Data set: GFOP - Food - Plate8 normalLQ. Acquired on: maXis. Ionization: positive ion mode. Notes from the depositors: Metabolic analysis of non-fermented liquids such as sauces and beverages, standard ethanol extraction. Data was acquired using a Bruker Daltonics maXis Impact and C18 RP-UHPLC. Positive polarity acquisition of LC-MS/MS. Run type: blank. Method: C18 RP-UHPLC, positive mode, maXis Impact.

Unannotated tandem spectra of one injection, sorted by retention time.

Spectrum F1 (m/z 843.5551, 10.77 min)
+++, over 33% at m/z 843.5547.
+, up to 8% at m/z 87.0458	117.0940	200.1204	417.2465	475.2887	533.3247	591.3702	617.5206	649.4141	650.4191	707.4487	840.4604	841.5869.

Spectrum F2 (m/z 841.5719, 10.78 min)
+++, over 33% at m/z 87.0455	99.0817	175.1345	200.1187	200.2375	417.2407	533.3303	591.3658	617.5118	649.4107	707.4552	821.5646	839.4626	841.5720.

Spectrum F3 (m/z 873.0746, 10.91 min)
+++, over 33% at m/z 873.0777.
+, up to 8% at m/z 87.0442	157.1235	200.1187	475.2910	533.3300	591.3745	592.3745	649.4161	707.4570	765.4869	824.5453	870.0931	870.5917.

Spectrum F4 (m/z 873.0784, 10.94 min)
+++, over 33% at m/z 873.0757.
+, up to 8% at m/z 200.1211	200.2355	203.1266	417.2486	475.2896	533.3314	591.3730	649.4183	707.4547	765.4890	823.5458	849.5781	870.5876.

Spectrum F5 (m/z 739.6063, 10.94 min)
+++, over 33% at m/z 739.6057.
+, up to 8% at m/z 200.2402	284.2699	737.5210	737.5905.

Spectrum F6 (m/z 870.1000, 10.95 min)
+++, over 33% at m/z 87.0453	157.1231	200.1221	359.1995	417.2427	475.2900	476.2910	533.3321	591.3739	649.4216	707.4570	765.5074	823.5295	870.1047.

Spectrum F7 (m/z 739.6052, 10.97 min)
+++, over 33% at m/z 739.6051.
+, up to 8% at m/z 200.2332	284.2681	605.5066	736.5264	736.5753	737.5623.

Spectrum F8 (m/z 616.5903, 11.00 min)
+++, over 33% at m/z 309.2784	477.9935	540.0078	558.0145.
++, 8 to 33% at m/z 283.2632	295.2650	310.2812	331.9491	393.9667	413.9778	415.9728	455.9878	475.9879	614.5093.

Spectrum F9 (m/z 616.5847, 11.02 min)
+++, over 33% at m/z 309.2790	540.0087	558.0153.
++, 8 to 33% at m/z 200.2350	283.2618	310.2807	393.9745	413.9749	415.9754	455.9903	475.9902	477.9939	613.4658	614.5205.

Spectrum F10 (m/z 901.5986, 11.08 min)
+++, over 33% at m/z 901.5964.
+, up to 8% at m/z 115.0754	200.1234	203.1280	417.2443	475.2845	533.3288	591.3672	649.4194	707.4480	765.4908	824.5414	899.1122	899.6177.

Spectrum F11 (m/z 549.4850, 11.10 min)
+++, over 33% at m/z 549.4860.
+, up to 8% at m/z 133.0846	151.0980	200.2394	546.5023	547.4786.

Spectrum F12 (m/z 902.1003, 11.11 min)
+++, over 33% at m/z 902.0991.
+, up to 8% at m/z 87.0446	99.0798	200.1218	417.2443	475.2805	533.3280	591.3706	592.3689	649.4111	707.4620	765.4921	899.1159	899.6263.

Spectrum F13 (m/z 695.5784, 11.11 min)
+++, over 33% at m/z 695.5786.
+, up to 8% at m/z 200.2367	309.2809	693.5201.

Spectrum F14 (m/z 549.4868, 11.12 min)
+++, over 33% at m/z 549.4841.
+, up to 8% at m/z 546.4910	547.3782	547.4799.

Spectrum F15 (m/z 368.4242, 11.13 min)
+++, over 33% at m/z 368.4248.
++, 8 to 33% at m/z 200.2369.
+, up to 8% at m/z 324.3267.

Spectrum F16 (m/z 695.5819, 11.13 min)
+++, over 33% at m/z 695.5786.
++, 8 to 33% at m/z 693.5630.
+, up to 8% at m/z 200.2330.

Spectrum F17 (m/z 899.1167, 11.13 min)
+++, over 33% at m/z 87.0470	157.1196	200.1209	229.1510	258.1647	341.1888	417.2450	475.2949	533.3258	591.3688	649.4141	707.4473	765.4947	823.5356.

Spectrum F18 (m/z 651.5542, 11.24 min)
+++, over 33% at m/z 651.5526.
+, up to 8% at m/z 283.2672	648.4316	649.4131	649.4564	649.5345.

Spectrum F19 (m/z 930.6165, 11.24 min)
+++, over 33% at m/z 930.6145.
++, 8 to 33% at m/z 87.0449.
+, up to 8% at m/z 200.1194	200.2379	316.2064	475.2876	533.3239	591.3656	649.4139	707.4628	765.5073	823.5368	928.1409	928.6406.

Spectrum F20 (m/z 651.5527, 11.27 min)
+++, over 33% at m/z 651.5524.
+, up to 8% at m/z 200.2377	648.3623	648.4604	649.1183	649.4867	649.5341.

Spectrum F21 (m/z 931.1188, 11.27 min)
+++, over 33% at m/z 931.1166.
+, up to 8% at m/z 87.0448	200.1246	417.2481	475.2846	592.3689	649.4188	707.4564	708.4650	765.4818	765.5142	823.5362	928.6430	929.1511.

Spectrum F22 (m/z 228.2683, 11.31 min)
+++, over 33% at m/z 228.2680.
++, 8 to 33% at m/z 116.9718.
+, up to 8% at m/z 117.9792	118.9669	119.9733	121.9691	128.9635	148.0881	148.9762.

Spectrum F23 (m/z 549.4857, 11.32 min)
+++, over 33% at m/z 549.4844.
+, up to 8% at m/z 200.2366	305.1375	546.4976	547.4414	547.4899.

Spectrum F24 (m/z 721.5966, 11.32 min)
+++, over 33% at m/z 721.5982.
++, 8 to 33% at m/z 718.5694	719.5864.
+, up to 8% at m/z 200.2340	685.4160	718.5189	719.5389.

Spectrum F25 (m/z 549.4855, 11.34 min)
+++, over 33% at m/z 549.4853.
+, up to 8% at m/z 284.2690	296.2934	547.4789.

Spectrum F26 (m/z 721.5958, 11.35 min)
+++, over 33% at m/z 721.5953.
+, up to 8% at m/z 200.2321	685.4321	718.5807	719.5365	719.5813.

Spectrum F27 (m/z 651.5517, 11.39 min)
+++, over 33% at m/z 651.5535.
+, up to 8% at m/z 200.2367	283.2649	648.1055	648.4390	648.7773	649.1110	649.4415	649.5338.

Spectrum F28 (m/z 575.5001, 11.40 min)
+++, over 33% at m/z 575.5013.
++, 8 to 33% at m/z 296.2959	573.4962.
+, up to 8% at m/z 200.2396	268.2689	572.5046.

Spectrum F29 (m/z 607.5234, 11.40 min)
+++, over 33% at m/z 607.5257.
++, 8 to 33% at m/z 605.4976.
+, up to 8% at m/z 195.1220	200.2375	282.2727	283.2631	311.2971	549.4817	605.4224.

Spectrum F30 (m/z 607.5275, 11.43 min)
+++, over 33% at m/z 607.5255.
+, up to 8% at m/z 195.1200	200.2368	283.2569	549.4826	605.5221.

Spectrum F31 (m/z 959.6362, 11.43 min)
+++, over 33% at m/z 959.6366.
+, up to 8% at m/z 99.0840	157.1198	200.1210	229.1378	475.2844	533.3060	591.3724	649.4088	765.4901	823.5497	824.5438	881.5877	957.6564.

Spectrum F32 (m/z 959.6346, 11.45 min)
+++, over 33% at m/z 959.6366.
+, up to 8% at m/z 87.0423	203.1276	229.1438	417.2478	475.2868	533.3201	591.3748	649.4064	707.4561	765.5001	882.5910	957.1624	957.6590.

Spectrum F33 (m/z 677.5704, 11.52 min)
+++, over 33% at m/z 677.5692.
+, up to 8% at m/z 200.2342	675.5538.

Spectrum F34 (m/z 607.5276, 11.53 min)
+++, over 33% at m/z 607.5257.
+, up to 8% at m/z 200.2391	209.1188	237.1130	283.2643	310.3148	311.2932	604.4902	605.4191	605.5063.

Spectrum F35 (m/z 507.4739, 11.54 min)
+++, over 33% at m/z 507.4741.
++, 8 to 33% at m/z 282.2786.
+, up to 8% at m/z 317.9112.

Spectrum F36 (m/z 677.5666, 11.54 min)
+++, over 33% at m/z 677.5692.
+, up to 8% at m/z 200.2430	309.2751	495.2617	551.3239	607.3934	675.5059	675.5618.

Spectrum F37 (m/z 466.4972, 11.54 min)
+++, over 33% at m/z 466.4993.
+, up to 8% at m/z 200.2338	228.2663	464.4419.

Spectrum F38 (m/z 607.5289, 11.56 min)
+++, over 33% at m/z 607.5281.
+, up to 8% at m/z 135.0032	200.2365	203.0558	255.2280	282.2815	605.4096	605.4650	605.5135.

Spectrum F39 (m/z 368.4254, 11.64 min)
+++, over 33% at m/z 368.4260.
++, 8 to 33% at m/z 324.3251.
+, up to 8% at m/z 200.2315	228.2658	325.3293.

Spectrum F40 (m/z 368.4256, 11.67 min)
+++, over 33% at m/z 368.4258.
++, 8 to 33% at m/z 324.3243.
+, up to 8% at m/z 60.0847	200.2357	231.0891	325.3282.

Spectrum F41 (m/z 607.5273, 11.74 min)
+++, over 33% at m/z 607.5270.
+, up to 8% at m/z 283.2650	605.5110.

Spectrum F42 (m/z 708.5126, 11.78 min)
+++, over 33% at m/z 495.2655	551.3288	552.3312	607.3921	608.3926	663.4543	664.4572.
++, 8 to 33% at m/z 496.2660	609.3990	665.4655.
+, up to 8% at m/z 439.2050	497.2774	553.3342	705.4523.

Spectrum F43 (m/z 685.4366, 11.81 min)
+++, over 33% at m/z 685.4352.
+, up to 8% at m/z 553.3401.

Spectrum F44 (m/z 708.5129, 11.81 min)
+++, over 33% at m/z 495.2667	551.3307	552.3332	607.3919	608.3962	663.4537	664.4584.
++, 8 to 33% at m/z 439.2028	496.2672	609.3987	665.4611.
+, up to 8% at m/z 553.3338.

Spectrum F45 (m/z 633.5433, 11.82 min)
+++, over 33% at m/z 633.5432.
+, up to 8% at m/z 90.9757	631.5261.

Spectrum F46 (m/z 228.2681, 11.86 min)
+++, over 33% at m/z 228.2683.
++, 8 to 33% at m/z 116.9718	148.9775.
+, up to 8% at m/z 90.9773	117.9781	118.9647	119.9740	121.9660	148.9551	158.9703	162.9868.

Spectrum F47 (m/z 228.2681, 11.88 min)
+++, over 33% at m/z 228.2678.
++, 8 to 33% at m/z 116.9719	148.9748.
+, up to 8% at m/z 71.0868	117.9797	118.9663	119.9732	121.9660	148.0867.

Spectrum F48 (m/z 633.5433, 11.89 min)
+++, over 33% at m/z 633.5424.
+, up to 8% at m/z 200.2365	283.2608	630.5485	631.4914	631.5358.

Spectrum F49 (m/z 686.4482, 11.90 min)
+++, over 33% at m/z 686.4482.
++, 8 to 33% at m/z 619.5310	620.5388	670.7863.
+, up to 8% at m/z 417.2391	452.2856	481.3083	568.3708	649.4113	671.1219	671.4497	683.5615.

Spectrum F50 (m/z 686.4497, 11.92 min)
+++, over 33% at m/z 686.4503.
++, 8 to 33% at m/z 619.5259	620.5342.
+, up to 8% at m/z 417.2444	423.2667	475.2901	533.3350	670.7797	671.1169	671.4588	683.5543	684.5572.

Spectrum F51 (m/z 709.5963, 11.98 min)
+++, over 33% at m/z 709.5953.
+, up to 8% at m/z 559.5147	607.3835	663.4482	706.1389	706.4540	706.5588	707.4522.

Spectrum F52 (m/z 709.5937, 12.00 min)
+++, over 33% at m/z 709.5942.
+, up to 8% at m/z 551.3274	559.5187	663.4728	706.5166	707.5375.

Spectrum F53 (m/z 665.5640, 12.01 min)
+++, over 33% at m/z 665.5667.
++, 8 to 33% at m/z 283.2615	311.2925.
+, up to 8% at m/z 495.2735	663.4625	663.5392	663.5781.

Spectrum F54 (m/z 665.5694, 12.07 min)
+++, over 33% at m/z 665.5662.
++, 8 to 33% at m/z 283.2618	311.2931	663.5572.
+, up to 8% at m/z 175.0322	284.2691	312.2979	622.0285	662.5499.

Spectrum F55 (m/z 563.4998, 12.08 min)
+++, over 33% at m/z 563.5013.
++, 8 to 33% at m/z 560.5190	561.5217.
+, up to 8% at m/z 90.9768	132.9909	226.9493	310.3074	311.3093	561.3224	561.3935.

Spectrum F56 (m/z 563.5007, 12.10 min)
+++, over 33% at m/z 563.5018.
++, 8 to 33% at m/z 560.5187.
+, up to 8% at m/z 90.9776	200.2349	282.2786	561.3251	561.4019	561.5219.

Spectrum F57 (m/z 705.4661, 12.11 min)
+++, over 33% at m/z 705.4623.
++, 8 to 33% at m/z 423.2660	663.4658	703.5082	703.6365.
+, up to 8% at m/z 158.9634	475.2840	481.3072	510.3250	533.3283	551.3267	568.8730	607.3927	702.5891.

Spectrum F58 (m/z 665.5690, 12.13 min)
+++, over 33% at m/z 665.5682.
++, 8 to 33% at m/z 283.2642	311.2962.
+, up to 8% at m/z 123.1168	284.2643	312.2962	663.4640	663.5475.

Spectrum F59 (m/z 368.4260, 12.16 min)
+++, over 33% at m/z 368.4252.
++, 8 to 33% at m/z 324.3250.
+, up to 8% at m/z 200.2344	325.3300.

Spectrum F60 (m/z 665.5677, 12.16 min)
+++, over 33% at m/z 665.5696.
++, 8 to 33% at m/z 283.2645	311.2906.
+, up to 8% at m/z 90.9781	284.2663	662.5457	663.4684	663.5517.

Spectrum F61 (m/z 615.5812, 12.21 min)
+++, over 33% at m/z 615.5809.
++, 8 to 33% at m/z 297.2783.
+, up to 8% at m/z 200.2387	613.3353.

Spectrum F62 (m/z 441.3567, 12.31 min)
+++, over 33% at m/z 441.3561.
+, up to 8% at m/z 371.1595.

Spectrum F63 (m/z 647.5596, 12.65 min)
+++, over 33% at m/z 647.5594.
+, up to 8% at m/z 226.9493	645.5811.

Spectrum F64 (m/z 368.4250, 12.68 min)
+++, over 33% at m/z 368.4254.
++, 8 to 33% at m/z 324.3257.
+, up to 8% at m/z 200.2347	325.3315.

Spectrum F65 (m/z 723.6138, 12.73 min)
+++, over 33% at m/z 723.6099.
+, up to 8% at m/z 311.2932	685.4342	721.5638.

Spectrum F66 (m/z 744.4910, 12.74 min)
+++, over 33% at m/z 744.4938.
++, 8 to 33% at m/z 510.3300.
+, up to 8% at m/z 417.2496	567.8672	741.5997.

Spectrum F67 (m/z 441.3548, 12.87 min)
+++, over 33% at m/z 441.3546.
+, up to 8% at m/z 201.2414.

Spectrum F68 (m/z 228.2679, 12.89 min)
+++, over 33% at m/z 228.2680.
++, 8 to 33% at m/z 148.9750.
+, up to 8% at m/z 116.9731	117.9797	118.9666	119.9766	121.9687	148.0870	149.0799	204.0147.

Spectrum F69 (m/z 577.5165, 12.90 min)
+++, over 33% at m/z 577.5148.
+, up to 8% at m/z 158.9610	254.2888	575.4062	575.5054.

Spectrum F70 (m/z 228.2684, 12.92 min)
+++, over 33% at m/z 228.2681.
++, 8 to 33% at m/z 117.9823	148.9773.
+, up to 8% at m/z 90.9787	116.9707	118.9642	177.0069.

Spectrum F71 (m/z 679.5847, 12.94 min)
+++, over 33% at m/z 679.5851.
+, up to 8% at m/z 158.9651	677.4009	677.5876.

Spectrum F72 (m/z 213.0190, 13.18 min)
+++, over 33% at m/z 148.9769	162.9923.
++, 8 to 33% at m/z 113.0155	129.0481	150.9778	163.9959	164.9907	172.9883.

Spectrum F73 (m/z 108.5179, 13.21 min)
+++, over 33% at m/z 87.0044	90.9485	99.9485.
++, 8 to 33% at m/z 72.9378	96.0087	97.0111	101.9494	106.0152.
+, up to 8% at m/z 57.9368	100.9438	105.0137.

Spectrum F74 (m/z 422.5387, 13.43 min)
+++, over 33% at m/z 131.0018	149.0104	167.0224.
++, 8 to 33% at m/z 274.9374	413.9752.

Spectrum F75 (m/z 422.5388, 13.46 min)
+++, over 33% at m/z 131.0005	149.0126	167.0230.
++, 8 to 33% at m/z 112.9932	297.9847	351.9627.

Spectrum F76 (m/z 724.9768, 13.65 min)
+++, over 33% at m/z 701.9617.
++, 8 to 33% at m/z 622.0316	702.9672	703.9577.
+, up to 8% at m/z 637.9496	681.9561	724.9787.
